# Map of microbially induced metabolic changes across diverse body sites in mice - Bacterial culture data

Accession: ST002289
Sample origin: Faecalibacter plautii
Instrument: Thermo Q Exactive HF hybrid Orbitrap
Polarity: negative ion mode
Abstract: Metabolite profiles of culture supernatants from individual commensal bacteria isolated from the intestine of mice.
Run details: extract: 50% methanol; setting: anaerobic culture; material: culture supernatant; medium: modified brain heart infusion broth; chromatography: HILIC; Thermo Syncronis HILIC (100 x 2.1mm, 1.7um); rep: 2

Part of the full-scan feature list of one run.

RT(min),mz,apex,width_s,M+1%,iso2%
5.76,92.929,2.4e4,30,-,-
5.76,204.050,2.0e4,7,-,-
5.76,322.072,1.8e4,40,-,-
5.76,388.062,1.2e4,25,-,-
5.76,262.910,1.2e4,49,-,-
5.77,305.098,4.3e4,7,12,-
5.77,328.223,3.0e4,6,-,-
5.77,140.985,2.5e4,57,-,-
5.77,310.113,1.9e4,12,-,-
5.77,152.057,1.3e4,10,-,-
5.79,157.025,1.1e4,6,-,-
5.80,427.218,3.6e4,5,21,-
5.80,362.134,2.0e4,4,-,-
5.80,254.012,1.3e4,6,-,-
5.80,159.040,1.3e4,12,-,-
5.81,249.134,1.0e5,4,11,5
5.81,314.171,9.8e4,4,12,-
5.81,459.317,7.9e4,4,24,-
5.81,409.217,5.4e4,4,19,-
5.81,265.131,3.2e4,4,-,-
5.81,329.079,3.1e4,8,-,-
5.81,365.129,2.9e4,5,-,-
5.81,261.108,2.6e4,6,-,-
5.81,331.079,2.4e4,4,-,-
5.81,287.113,2.1e4,4,-,-
5.81,313.116,2.1e4,5,-,-
5.81,514.260,2.0e4,4,-,-
5.81,256.058,2.0e4,7,-,-
5.81,230.152,2.0e4,4,-,-
5.81,336.153,1.9e4,4,-,-
5.81,341.168,1.6e4,5,-,-
5.81,450.244,1.4e4,4,-,-
5.81,273.108,1.3e4,6,-,-
5.81,311.139,1.2e4,4,-,-
5.81,333.075,1.1e4,5,-,-
5.81,267.128,1.1e4,4,-,-
5.82,369.176,3.8e4,4,18,-
5.82,468.244,1.4e4,7,-,-
5.82,378.163,1.3e4,4,-,-
5.82,269.149,1.2e4,5,-,-
5.82,344.057,1.1e4,8,-,-
5.82,198.076,1.1e4,6,-,-
5.83,359.084,8.1e4,4,13,-
5.83,425.239,6.9e4,4,21,-
5.83,438.111,4.9e4,5,13,-
5.83,374.207,3.7e4,24,23,-
5.83,260.915,2.8e4,72,-,-
5.83,162.067,2.4e4,44,-,-
5.83,160.841,1.5e4,7,-,-
5.83,327.074,1.3e4,4,-,-
5.83,162.838,1.3e4,7,-,-
5.83,576.203,1.1e4,3,-,-
5.83,427.071,1.1e4,4,-,-
5.85,134.865,1.1e5,34,-,-
5.85,217.082,5.0e4,5,-,-
5.85,376.150,2.7e4,4,-,-
5.85,260.040,1.1e4,7,-,-
5.85,137.986,1.1e4,7,-,-
5.86,498.201,6.5e4,6,20,-
5.86,189.051,4.3e4,5,-,-
5.86,392.142,2.4e4,6,-,-
5.86,146.045,1.9e4,6,-,-
5.86,158.045,1.4e4,8,-,-
5.86,404.145,1.4e4,4,-,-
5.87,136.861,2.2e4,23,-,-
5.87,316.096,2.2e4,4,-,-
5.88,396.137,3.3e4,5,16,-
5.88,350.132,2.3e4,5,-,-
5.88,364.127,1.5e4,4,-,-
5.90,257.113,8.9e4,7,13,-
5.90,261.127,6.4e4,4,14,-
5.90,187.072,3.3e4,7,-,-
5.90,316.165,2.4e4,4,-,-
5.90,360.122,1.6e4,4,-,-
5.91,403.160,1.5e4,5,-,-
5.92,178.920,1.1e4,22,-,-
5.93,356.145,9.0e4,4,16,-
5.93,98.972,3.4e4,40,-,-
5.93,189.931,3.3e4,30,-,-
5.93,94.995,1.8e4,5,-,-
5.93,174.001,1.3e4,17,-,-
5.93,378.127,1.2e4,4,-,-
5.95,634.268,2.2e4,4,-,-
5.95,439.218,1.9e4,5,21,-
5.97,295.140,1.1e5,5,11,-
5.97,334.151,4.3e4,5,21,-
5.97,136.909,3.5e4,22,-,-
5.97,339.166,3.1e4,5,-,-
5.97,471.259,3.0e4,5,27,-
5.97,215.066,2.1e4,6,-,-
5.97,145.941,2.0e4,30,-,-
5.97,285.111,1.9e4,5,-,-
5.97,482.260,1.6e4,4,-,-
5.97,342.129,1.3e4,5,-,-
5.97,250.132,1.1e4,5,-,-
5.98,277.154,8.7e4,8,15,-
5.98,180.899,7.5e4,20,-,-
5.98,256.935,1.8e4,19,-,-
5.98,243.097,1.5e4,8,-,-
5.98,498.015,1.3e4,20,-,-
